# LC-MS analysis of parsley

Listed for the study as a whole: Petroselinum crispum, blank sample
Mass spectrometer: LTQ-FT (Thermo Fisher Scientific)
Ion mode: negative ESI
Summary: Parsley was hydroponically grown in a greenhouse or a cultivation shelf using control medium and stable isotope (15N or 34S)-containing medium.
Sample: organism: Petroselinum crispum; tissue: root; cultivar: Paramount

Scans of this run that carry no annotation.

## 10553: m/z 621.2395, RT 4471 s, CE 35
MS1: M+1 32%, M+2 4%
strong [>40%]:
577.2840, 603.3752
medium [10-40%]:
543.3508, 576.5912
weak [<10%]:
363.3344, 365.1219, 559.2292, 602.6461

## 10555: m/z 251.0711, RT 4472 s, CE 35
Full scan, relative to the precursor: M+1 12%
strong [>40%]:
207.0686, 208.0490, 223.1380
medium [10-40%]:
205.1312, 222.1536, 224.0679
weak [<10%]:
153.1899, 196.1132, 209.1242, 236.1144

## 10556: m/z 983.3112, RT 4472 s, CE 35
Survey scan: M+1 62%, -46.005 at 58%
strong [>40%]:
551.1117, 655.0865, 941.5626, 966.6276
medium [10-40%]:
503.2843, 613.6251, 829.6558, 865.0156, 898.4716, 969.8307

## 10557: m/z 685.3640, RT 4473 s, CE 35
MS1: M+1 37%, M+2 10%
strong [>40%]:
279.2805, 639.2566
medium [10-40%]:
255.3039, 397.1520
weak [<10%]:
378.1661, 423.3732, 552.3007, 667.4697

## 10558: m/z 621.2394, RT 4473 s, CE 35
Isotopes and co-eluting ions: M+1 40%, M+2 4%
strong [>40%]:
577.2374
medium [10-40%]:
543.3853, 603.2215
weak [<10%]:
365.1292, 493.0643, 559.2346

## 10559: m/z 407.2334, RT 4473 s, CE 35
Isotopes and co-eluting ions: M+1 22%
strong [>40%]:
331.3500, 363.2510, 389.3119
medium [10-40%]:
261.2720, 287.2241, 303.3013, 319.2777, 343.3388, 361.0476, 375.1675

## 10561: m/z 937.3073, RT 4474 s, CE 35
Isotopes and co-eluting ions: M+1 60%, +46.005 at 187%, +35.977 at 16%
strong [>40%]:
625.2874, 817.1862
medium [10-40%]:
679.2993, 773.2332, 799.4214
weak [<10%]:
461.2433, 487.1868, 609.2117, 653.2007, 798.7767

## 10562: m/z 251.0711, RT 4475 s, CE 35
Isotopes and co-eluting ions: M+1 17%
strong [>40%]:
207.1061, 208.0593, 222.2057, 223.1765
medium [10-40%]:
151.0735, 179.1073
weak [<10%]:
181.0636, 195.2009, 206.1526, 209.1362

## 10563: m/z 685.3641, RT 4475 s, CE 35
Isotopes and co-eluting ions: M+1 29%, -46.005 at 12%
strong [>40%]:
279.2180, 639.2579
medium [10-40%]:
397.3590
weak [<10%]:
255.2984, 423.2746, 447.2064, 641.6330

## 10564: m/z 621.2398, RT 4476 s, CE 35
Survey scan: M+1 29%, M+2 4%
strong [>40%]:
577.2157
medium [10-40%]:
543.3368, 603.4302
weak [<10%]:
559.3531, 602.7253

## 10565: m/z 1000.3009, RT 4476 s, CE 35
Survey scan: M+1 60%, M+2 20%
strong [>40%]:
937.2817
weak [<10%]:
816.7684, 982.0295

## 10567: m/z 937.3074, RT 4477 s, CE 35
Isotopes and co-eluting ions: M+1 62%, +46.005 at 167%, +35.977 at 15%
strong [>40%]:
625.3021, 817.1696
medium [10-40%]:
679.3181, 773.3229, 799.3915
weak [<10%]:
461.1620, 515.1927, 609.3116, 653.2608, 745.2678

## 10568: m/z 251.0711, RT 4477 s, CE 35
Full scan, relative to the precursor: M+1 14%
strong [>40%]:
207.1823, 222.0569, 223.0710
medium [10-40%]:
169.0597, 193.1305, 205.9823, 208.1254, 209.1048, 232.9179
weak [<10%]:
205.1257

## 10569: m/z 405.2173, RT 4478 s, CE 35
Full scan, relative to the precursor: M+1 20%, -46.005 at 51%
strong [>40%]:
359.3414
medium [10-40%]:
341.3933
weak [<10%]:
361.2785, 387.3921

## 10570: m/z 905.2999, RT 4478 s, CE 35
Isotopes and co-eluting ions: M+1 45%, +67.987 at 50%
strong [>40%]:
875.3036, 887.2937
weak [<10%]:
353.1241, 515.3991

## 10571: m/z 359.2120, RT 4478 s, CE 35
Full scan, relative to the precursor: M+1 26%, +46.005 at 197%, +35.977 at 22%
strong [>40%]:
189.0173, 341.2995
medium [10-40%]:
315.2499
weak [<10%]:
161.1734, 187.0198, 207.2117, 233.1532, 297.2200, 299.2744, 313.2507

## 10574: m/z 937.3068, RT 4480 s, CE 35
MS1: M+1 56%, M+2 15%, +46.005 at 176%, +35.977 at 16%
strong [>40%]:
625.2512, 817.2086
medium [10-40%]:
679.2784, 773.2806, 799.2962
weak [<10%]:
461.3734, 609.3486, 653.1420, 745.3553, 798.5368

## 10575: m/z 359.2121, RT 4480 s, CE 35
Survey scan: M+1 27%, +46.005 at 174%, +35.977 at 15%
strong [>40%]:
188.9973, 341.2278
medium [10-40%]:
315.3055
weak [<10%]:
207.1078, 233.1618, 287.3051, 297.2866, 299.2337, 313.2977

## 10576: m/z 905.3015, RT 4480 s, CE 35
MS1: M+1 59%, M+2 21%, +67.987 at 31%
strong [>40%]:
875.3556, 887.2374
weak [<10%]:
353.2119, 515.3856, 531.2733, 711.3321

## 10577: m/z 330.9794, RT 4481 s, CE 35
strong [>40%]:
178.9520, 235.0341, 285.2154, 312.7880
medium [10-40%]:
180.8769, 251.0552, 259.1446, 271.1616, 287.1915, 315.3923

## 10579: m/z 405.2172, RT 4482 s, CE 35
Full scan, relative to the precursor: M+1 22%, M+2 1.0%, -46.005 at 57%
strong [>40%]:
359.2788
medium [10-40%]:
341.3453
weak [<10%]:
387.2946

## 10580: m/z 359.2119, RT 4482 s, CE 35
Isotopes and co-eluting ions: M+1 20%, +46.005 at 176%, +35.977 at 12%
strong [>40%]:
188.9791, 341.2197
medium [10-40%]:
315.3085
weak [<10%]:
160.9505, 187.0611, 207.1020, 233.1018, 297.2807, 299.1967, 313.3528

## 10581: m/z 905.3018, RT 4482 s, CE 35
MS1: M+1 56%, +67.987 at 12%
strong [>40%]:
875.2591, 887.4189
weak [<10%]:
353.2456, 515.2610, 886.8078

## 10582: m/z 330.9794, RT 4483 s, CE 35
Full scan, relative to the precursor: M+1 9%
strong [>40%]:
313.3857
medium [10-40%]:
179.0329, 285.0081
weak [<10%]:
177.1687, 180.9930, 234.9974, 287.2318, 315.1198

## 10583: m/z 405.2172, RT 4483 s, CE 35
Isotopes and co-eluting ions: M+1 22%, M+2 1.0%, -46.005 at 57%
strong [>40%]:
360.3196
medium [10-40%]:
311.0144, 330.1963, 342.3015, 359.4348, 362.4122, 387.4400, 388.2672
weak [<10%]:
321.9278, 361.2626

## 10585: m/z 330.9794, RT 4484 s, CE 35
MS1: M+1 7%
strong [>40%]:
313.2541
medium [10-40%]:
179.0889, 285.0264
weak [<10%]:
181.0466, 235.0408, 287.3560, 303.3191, 314.3569

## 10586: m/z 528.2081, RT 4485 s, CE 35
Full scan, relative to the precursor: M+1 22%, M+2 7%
strong [>40%]:
174.9512, 360.1548, 372.7236, 468.4835, 482.8610, 490.3019, 509.4016, 511.1917
medium [10-40%]:
176.8147, 512.8130

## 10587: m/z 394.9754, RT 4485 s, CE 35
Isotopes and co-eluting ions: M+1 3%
strong [>40%]:
331.0273

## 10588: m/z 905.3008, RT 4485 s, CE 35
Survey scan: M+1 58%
strong [>40%]:
875.3210, 876.3510, 887.2507, 888.2465
weak [<10%]:
353.1991, 515.2483, 711.1968

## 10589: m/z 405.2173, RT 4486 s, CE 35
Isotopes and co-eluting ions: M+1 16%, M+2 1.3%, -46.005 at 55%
strong [>40%]:
360.1870
weak [<10%]:
310.9240, 342.4166, 361.9872

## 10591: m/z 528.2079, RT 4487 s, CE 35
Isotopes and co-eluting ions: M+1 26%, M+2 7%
strong [>40%]:
174.9763, 482.3200, 510.5067
medium [10-40%]:
329.2550, 410.3826, 426.3600, 492.2773, 493.2340, 507.1382, 525.2250

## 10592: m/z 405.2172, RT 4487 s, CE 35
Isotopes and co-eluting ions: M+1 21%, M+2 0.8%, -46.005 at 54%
strong [>40%]:
360.2320
medium [10-40%]:
311.0587, 362.2212, 387.7465, 388.8122
weak [<10%]:
291.0477, 292.9934, 330.2153, 358.9602, 367.3167

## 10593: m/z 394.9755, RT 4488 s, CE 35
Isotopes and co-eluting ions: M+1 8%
strong [>40%]:
331.0347

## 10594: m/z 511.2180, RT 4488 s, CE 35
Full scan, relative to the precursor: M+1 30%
strong [>40%]:
465.3941, 467.1235
medium [10-40%]:
337.3605, 438.0457, 439.1347, 451.1740, 471.1797, 480.5502, 488.2234, 493.2538

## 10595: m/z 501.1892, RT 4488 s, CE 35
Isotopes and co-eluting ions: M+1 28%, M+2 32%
strong [>40%]:
174.9844
medium [10-40%]:
289.3137, 329.3039
weak [<10%]:
299.3291, 433.0217

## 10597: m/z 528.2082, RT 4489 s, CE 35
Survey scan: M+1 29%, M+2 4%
strong [>40%]:
174.9860, 510.3329
medium [10-40%]:
432.4291, 447.4666, 491.3303, 492.2783, 496.0711, 497.0624
weak [<10%]:
251.0271, 484.7443

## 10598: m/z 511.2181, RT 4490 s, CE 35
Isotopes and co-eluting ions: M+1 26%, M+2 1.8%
strong [>40%]:
448.2443, 465.0449, 492.9573
medium [10-40%]:
175.1059, 329.9708, 433.0828, 440.6932, 466.2364, 474.8686, 496.4315

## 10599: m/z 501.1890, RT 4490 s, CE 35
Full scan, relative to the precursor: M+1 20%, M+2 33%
strong [>40%]:
174.9750
medium [10-40%]:
289.2675, 329.1936
weak [<10%]:
271.3094, 299.1233, 372.9767, 433.1099

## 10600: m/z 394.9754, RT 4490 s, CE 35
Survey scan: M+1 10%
strong [>40%]:
331.0628

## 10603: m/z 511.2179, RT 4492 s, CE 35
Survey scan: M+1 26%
strong [>40%]:
465.4365, 467.1088, 475.1907, 488.6741, 493.3043, 495.8525
medium [10-40%]:
373.3981, 381.1221, 432.2312, 437.3901

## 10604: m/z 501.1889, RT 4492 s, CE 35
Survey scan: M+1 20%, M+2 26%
strong [>40%]:
174.9446
medium [10-40%]:
289.2907, 329.2598
weak [<10%]:
271.2551, 299.2033, 317.2377, 372.9837

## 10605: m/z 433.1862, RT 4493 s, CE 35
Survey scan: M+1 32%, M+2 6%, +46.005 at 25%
strong [>40%]:
389.4020
medium [10-40%]:
158.9160, 271.0291, 315.2381, 317.1330, 329.4044, 341.2573, 353.3391, 373.3631, 387.2943

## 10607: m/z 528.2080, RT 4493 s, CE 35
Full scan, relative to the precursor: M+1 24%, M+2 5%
strong [>40%]:
175.0069
medium [10-40%]:
435.4079, 443.0599, 465.3173, 469.1473, 482.9559, 494.3776, 499.3006
weak [<10%]:
437.2041, 485.4738

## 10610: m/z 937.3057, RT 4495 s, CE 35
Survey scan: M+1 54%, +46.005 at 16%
strong [>40%]:
625.2828, 774.3431, 799.3203, 817.2287, 818.2380
medium [10-40%]:
626.3466, 773.4340, 800.3670
weak [<10%]:
653.4168, 772.5844

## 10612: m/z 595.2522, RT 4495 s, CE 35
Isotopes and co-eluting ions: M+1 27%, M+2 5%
strong [>40%]:
174.9410, 432.8290, 563.0407
medium [10-40%]:
218.8103, 389.2380, 440.1804, 531.1581, 554.0223, 565.0641, 573.2740

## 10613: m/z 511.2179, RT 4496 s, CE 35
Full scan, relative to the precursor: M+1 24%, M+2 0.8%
strong [>40%]:
430.3842, 448.8999, 476.3703
medium [10-40%]:
305.3730, 353.9208, 392.3035, 466.4222, 467.8718, 494.3426

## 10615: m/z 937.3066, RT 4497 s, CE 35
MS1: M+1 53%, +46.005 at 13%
strong [>40%]:
625.2716, 799.2804, 817.2570, 818.2780
medium [10-40%]:
626.2977, 679.3226, 773.2513, 774.3708, 800.4382
weak [<10%]:
653.1453

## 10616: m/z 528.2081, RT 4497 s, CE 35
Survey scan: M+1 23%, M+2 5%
strong [>40%]:
175.1460, 494.4011
medium [10-40%]:
355.3575, 373.4203, 402.1134, 483.5233, 485.0358, 493.3554, 511.9272, 513.2752

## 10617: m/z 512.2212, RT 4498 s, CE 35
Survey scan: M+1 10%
strong [>40%]:
331.2163, 430.7890, 444.2928, 450.3834, 466.7823, 493.2709
medium [10-40%]:
313.1884, 349.3729, 476.0325, 481.5620

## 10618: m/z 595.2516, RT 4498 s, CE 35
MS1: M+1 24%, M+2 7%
strong [>40%]:
175.1402, 289.3093, 531.0292, 551.3988, 563.0460, 577.5783
medium [10-40%]:
364.2081, 463.5118, 519.8128, 559.3980

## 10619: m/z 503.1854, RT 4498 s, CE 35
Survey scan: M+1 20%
strong [>40%]:
174.9442
medium [10-40%]:
176.0490, 289.1996
weak [<10%]:
177.0648, 290.3048, 301.3612, 329.2946, 456.9615

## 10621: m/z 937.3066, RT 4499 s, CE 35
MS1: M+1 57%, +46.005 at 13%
strong [>40%]:
625.2467, 817.2936, 818.3066
medium [10-40%]:
626.2435, 679.3062, 773.1461, 774.3399, 799.3043, 800.3878
weak [<10%]:
680.4350

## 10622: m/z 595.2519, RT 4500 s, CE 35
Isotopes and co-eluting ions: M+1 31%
strong [>40%]:
174.9657, 562.9852
medium [10-40%]:
289.2323, 372.6995, 510.1653, 531.3292, 551.5140, 559.2228, 576.7131, 578.4726

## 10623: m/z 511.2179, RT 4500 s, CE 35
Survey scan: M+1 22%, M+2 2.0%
strong [>40%]:
448.2359, 494.1141
medium [10-40%]:
331.7200, 397.8273, 430.7242, 436.5211, 443.8965, 450.9683, 476.3869, 498.4477

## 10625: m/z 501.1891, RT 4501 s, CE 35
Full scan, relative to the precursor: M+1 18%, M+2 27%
strong [>40%]:
174.9405
medium [10-40%]:
176.0188, 289.2521, 329.2761
weak [<10%]:
177.0340, 271.2398, 290.3609, 372.8112, 459.2261

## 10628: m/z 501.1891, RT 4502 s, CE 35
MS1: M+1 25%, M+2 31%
strong [>40%]:
175.0395
medium [10-40%]:
289.2147
weak [<10%]:
176.0499, 299.3206, 301.3459, 317.3068, 329.2194, 372.9922, 433.0194

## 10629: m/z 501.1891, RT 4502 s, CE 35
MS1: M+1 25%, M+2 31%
strong [>40%]:
174.9767
medium [10-40%]:
176.0135, 289.2720
weak [<10%]:
290.3066, 299.3597, 329.2659, 330.3758, 367.2104, 432.5123

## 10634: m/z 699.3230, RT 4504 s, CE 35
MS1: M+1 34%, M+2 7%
strong [>40%]:
309.0637
medium [10-40%]:
503.3331
weak [<10%]:
257.1116, 275.1892, 291.0388, 397.2883, 569.5017, 653.1737, 681.1529

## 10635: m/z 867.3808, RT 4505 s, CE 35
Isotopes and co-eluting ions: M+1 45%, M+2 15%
strong [>40%]:
789.5323, 823.5772
medium [10-40%]:
298.3346, 325.3954, 571.5049, 649.5972, 703.5374, 749.3680, 788.3954, 807.4507

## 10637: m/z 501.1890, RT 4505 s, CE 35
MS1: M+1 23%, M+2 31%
strong [>40%]:
174.9562
medium [10-40%]:
175.9818, 289.3219
weak [<10%]:
290.2136, 300.2160, 329.1109, 330.2632, 373.4324, 457.3185

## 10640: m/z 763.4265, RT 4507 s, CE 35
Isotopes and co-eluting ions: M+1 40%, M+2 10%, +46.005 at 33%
strong [>40%]:
569.4989, 613.4645

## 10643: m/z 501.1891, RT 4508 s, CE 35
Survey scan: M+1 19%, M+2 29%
strong [>40%]:
175.0484
medium [10-40%]:
175.8990, 289.1259, 290.2383
weak [<10%]:
299.2671, 329.2429, 330.3069, 367.2950, 372.8281, 373.7457

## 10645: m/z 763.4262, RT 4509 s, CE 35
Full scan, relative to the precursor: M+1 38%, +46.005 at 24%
strong [>40%]:
569.5179, 613.5178

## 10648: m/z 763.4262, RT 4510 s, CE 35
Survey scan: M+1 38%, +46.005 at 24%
strong [>40%]:
569.5001, 570.5687, 614.4606
medium [10-40%]:
613.4861

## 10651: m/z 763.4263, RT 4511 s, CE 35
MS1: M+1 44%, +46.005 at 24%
strong [>40%]:
569.5156, 613.4108

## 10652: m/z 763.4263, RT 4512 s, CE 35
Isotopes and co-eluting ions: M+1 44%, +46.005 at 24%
strong [>40%]:
569.5243, 570.6475, 613.4737, 614.4199

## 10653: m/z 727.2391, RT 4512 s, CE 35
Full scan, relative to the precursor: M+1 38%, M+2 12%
strong [>40%]:
501.3043, 551.2781
medium [10-40%]:
353.2263, 371.2708, 395.2739, 515.2240, 519.2614, 533.1716, 537.3504, 683.3726

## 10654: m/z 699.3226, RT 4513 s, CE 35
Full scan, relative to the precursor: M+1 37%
strong [>40%]:
309.0720
medium [10-40%]:
257.1254, 310.0682
weak [<10%]:
258.1068, 275.1567, 276.3108, 668.6683, 681.3226

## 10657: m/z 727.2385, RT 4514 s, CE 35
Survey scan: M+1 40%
strong [>40%]:
501.2635, 551.3145
medium [10-40%]:
353.2787, 371.3022, 395.2106, 519.3113, 533.3236, 537.3720, 683.3704, 709.3939

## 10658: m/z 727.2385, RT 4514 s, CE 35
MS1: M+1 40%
strong [>40%]:
501.2398, 551.2797
medium [10-40%]:
353.2657, 395.2648, 502.2196, 519.3582, 533.2194, 552.3992, 683.3342, 709.3133

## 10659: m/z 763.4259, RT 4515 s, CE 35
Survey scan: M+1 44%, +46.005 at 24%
strong [>40%]:
569.5399, 570.5605, 613.4720, 614.4446

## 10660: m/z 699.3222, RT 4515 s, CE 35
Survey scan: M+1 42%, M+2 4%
strong [>40%]:
309.1353
medium [10-40%]:
310.2317
weak [<10%]:
257.0716, 275.0871, 343.3987, 452.1745, 492.5726, 611.7708, 654.0600, 682.2244

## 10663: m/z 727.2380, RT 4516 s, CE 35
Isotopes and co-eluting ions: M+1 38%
strong [>40%]:
501.2562, 551.3480
medium [10-40%]:
353.2169, 371.2249, 395.2760, 519.2396, 533.3051, 683.3889, 709.1937
weak [<10%]:
537.2330

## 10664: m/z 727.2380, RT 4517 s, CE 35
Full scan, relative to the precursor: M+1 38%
strong [>40%]:
501.1952, 551.2587
medium [10-40%]:
341.2401, 371.0890, 395.2090, 502.3671, 519.2507, 552.2116
weak [<10%]:
533.3823, 683.3953

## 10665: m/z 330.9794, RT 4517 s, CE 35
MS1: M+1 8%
strong [>40%]:
313.2578
medium [10-40%]:
180.9070, 285.0915
weak [<10%]:
234.9696, 253.2381, 257.2780, 261.2522, 269.2198, 312.2488, 315.3541

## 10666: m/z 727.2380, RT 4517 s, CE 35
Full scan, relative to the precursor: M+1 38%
strong [>40%]:
501.2408, 502.2670, 552.2395
medium [10-40%]:
395.2056, 396.2441, 503.2424, 520.2873, 551.2546, 553.3476, 684.2241

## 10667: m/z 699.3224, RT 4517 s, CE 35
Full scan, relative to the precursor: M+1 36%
strong [>40%]:
309.1208, 310.2263
medium [10-40%]:
257.1200, 275.1124
weak [<10%]:
216.0182, 291.1692, 292.2232, 569.4431, 640.8655, 654.0720

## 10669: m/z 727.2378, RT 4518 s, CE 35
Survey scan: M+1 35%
strong [>40%]:
501.2183, 551.2287
medium [10-40%]:
395.1651, 502.2551, 515.2465, 519.2363, 533.2176, 537.3350, 552.3245, 709.2455

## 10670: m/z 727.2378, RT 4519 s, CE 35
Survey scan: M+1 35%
strong [>40%]:
502.2775, 552.2608
medium [10-40%]:
501.1838, 503.3028, 519.4141, 520.2725, 551.3999, 553.3307, 684.2927, 710.2210

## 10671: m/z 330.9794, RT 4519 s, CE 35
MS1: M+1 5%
strong [>40%]:
180.9311, 285.1161, 312.7444
medium [10-40%]:
235.2018, 237.1055, 255.0927, 259.1901, 266.8169, 287.2195, 302.8049

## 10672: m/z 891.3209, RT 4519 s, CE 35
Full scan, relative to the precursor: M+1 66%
strong [>40%]:
861.3817, 873.4169

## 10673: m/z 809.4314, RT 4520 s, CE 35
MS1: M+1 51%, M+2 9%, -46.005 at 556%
strong [>40%]:
329.2627, 371.2194, 496.2649, 641.6318, 675.3190, 773.0789, 791.4941
medium [10-40%]:
319.2989, 411.6629, 777.1719

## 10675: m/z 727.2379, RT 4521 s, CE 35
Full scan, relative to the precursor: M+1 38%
strong [>40%]:
502.2617, 552.2497
medium [10-40%]:
395.2324, 501.2386, 503.2542, 520.2417, 551.2994, 553.2998, 684.3726, 710.3177

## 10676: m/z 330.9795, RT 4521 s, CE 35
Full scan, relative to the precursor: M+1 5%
strong [>40%]:
313.2699
medium [10-40%]:
285.1773
weak [<10%]:
180.9346, 235.0100, 246.9878, 284.3156, 287.2361, 295.1616, 302.2939, 315.3747

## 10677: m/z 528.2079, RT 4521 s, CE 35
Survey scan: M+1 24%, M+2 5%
strong [>40%]:
372.9526, 510.5464
medium [10-40%]:
224.8138, 229.2089, 274.1616, 353.4247, 365.3142, 366.2540, 456.0981, 490.3936

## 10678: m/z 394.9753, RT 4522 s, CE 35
strong [>40%]:
331.0785

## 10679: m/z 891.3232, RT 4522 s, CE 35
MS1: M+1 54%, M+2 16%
strong [>40%]:
861.3384, 873.4130

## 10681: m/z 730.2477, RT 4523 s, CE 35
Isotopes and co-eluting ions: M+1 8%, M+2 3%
strong [>40%]:
502.2914, 503.2542, 504.3123, 553.4266, 554.3785
medium [10-40%]:
395.1670, 397.3409, 522.3933, 552.3288, 712.3124

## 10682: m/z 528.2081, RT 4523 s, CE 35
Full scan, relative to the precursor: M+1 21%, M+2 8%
strong [>40%]:
174.9647, 253.7288, 329.0663, 423.3939, 439.2467, 477.4531, 490.3121, 492.4556, 509.2663
medium [10-40%]:
363.2698

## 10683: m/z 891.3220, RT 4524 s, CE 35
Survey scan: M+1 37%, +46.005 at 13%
strong [>40%]:
861.3783, 873.4967

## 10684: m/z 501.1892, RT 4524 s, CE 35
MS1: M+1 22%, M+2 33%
strong [>40%]:
175.0643
medium [10-40%]:
289.3348
weak [<10%]:
193.0772, 235.1972, 299.3129, 329.2408, 341.0777, 371.1550, 455.2912, 473.0309

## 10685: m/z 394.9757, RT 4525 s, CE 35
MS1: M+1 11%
strong [>40%]:
331.0089

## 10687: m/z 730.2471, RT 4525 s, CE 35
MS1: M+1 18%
strong [>40%]:
503.3073, 504.3195, 553.2438, 554.3023
medium [10-40%]:
491.7054, 502.3243, 521.3876, 534.5841, 552.2751, 686.3633

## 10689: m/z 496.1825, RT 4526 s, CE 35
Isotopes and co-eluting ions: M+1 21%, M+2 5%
strong [>40%]:
175.0786
medium [10-40%]:
289.3038, 329.0606, 417.1884, 450.2464, 454.3325, 458.1450, 460.1256
weak [<10%]:
216.1702, 435.2997

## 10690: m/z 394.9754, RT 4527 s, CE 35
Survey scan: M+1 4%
strong [>40%]:
331.1191
weak [<10%]:
351.1523

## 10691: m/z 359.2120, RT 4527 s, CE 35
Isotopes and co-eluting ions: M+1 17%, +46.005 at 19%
strong [>40%]:
315.2579, 341.3062
medium [10-40%]:
234.0568, 275.2857, 277.2953, 287.2289, 299.3318, 331.3222
weak [<10%]:
231.2674, 289.2797

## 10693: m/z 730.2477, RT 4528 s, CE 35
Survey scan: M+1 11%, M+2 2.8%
strong [>40%]:
502.2408, 503.2488, 553.3090, 554.3122
medium [10-40%]:
501.4449, 504.3293, 520.2605, 521.3381, 539.3410, 552.3034

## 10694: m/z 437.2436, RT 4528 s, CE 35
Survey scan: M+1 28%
strong [>40%]:
359.2296
medium [10-40%]:
392.3445, 405.2661
weak [<10%]:
360.2707, 393.4096

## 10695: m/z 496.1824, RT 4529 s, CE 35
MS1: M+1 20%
strong [>40%]:
175.0298
medium [10-40%]:
415.1810, 458.3622
weak [<10%]:
380.3576, 397.4023, 416.3324, 433.0238, 438.1409, 450.2587, 460.1393

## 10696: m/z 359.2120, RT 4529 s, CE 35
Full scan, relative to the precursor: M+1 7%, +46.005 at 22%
strong [>40%]:
315.2595, 341.3127
medium [10-40%]:
234.1528, 275.2465, 277.1796, 287.2115, 299.2400, 331.3260
weak [<10%]:
231.2055, 289.3315
